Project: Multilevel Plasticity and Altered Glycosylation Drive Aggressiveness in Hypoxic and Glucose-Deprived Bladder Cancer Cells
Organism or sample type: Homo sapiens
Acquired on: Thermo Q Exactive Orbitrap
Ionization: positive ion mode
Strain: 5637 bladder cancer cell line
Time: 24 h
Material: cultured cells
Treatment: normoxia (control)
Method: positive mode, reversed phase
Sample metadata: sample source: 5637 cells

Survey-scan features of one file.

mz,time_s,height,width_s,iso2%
286.2741,332,6.8e4,5,-
109.0765,332,6.3e4,10,-
392.2874,332,6.2e4,19,-
207.1744,334,1.9e5,16,-
223.1692,334,1.1e5,31,-
167.9820,334,7.4e4,63,-
610.1829,334,6.8e4,73,-
439.3529,335,8.0e4,6,-
148.4745,335,6.9e4,9,-
98.4865,335,6.0e4,11,-
166.0225,336,8.3e4,13,-
74.0330,336,7.9e4,16,-
255.1582,336,7.8e4,14,-
213.9830,336,7.2e4,49,-
117.0913,337,1.1e5,16,-
249.9387,337,9.8e4,49,-
127.9540,337,7.4e4,137,-
266.2325,339,3.1e5,11,-
287.1618,339,1.2e5,7,-
276.8966,339,8.9e4,43,-
137.0001,339,8.5e4,68,-
164.5936,339,7.7e4,6,-
281.1650,339,7.2e4,11,-
105.0339,339,7.0e4,13,-
130.4919,339,6.9e4,49,-
195.1744,339,6.9e4,24,-
156.1383,339,6.5e4,21,-
108.0448,339,6.2e4,24,-
83.5365,340,2.2e5,368,-
115.1121,340,2.1e5,11,-
136.0164,340,1.8e5,21,-
135.9806,340,1.6e5,8,-
154.9404,340,1.2e5,5,-
255.2141,340,1.2e5,7,-
113.9601,340,1.2e5,52,-
113.9326,340,1.2e5,5,-
233.9666,340,1.0e5,156,-
127.9823,340,9.1e4,33,-
215.9934,340,7.9e4,25,-
225.1095,340,7.3e4,62,-
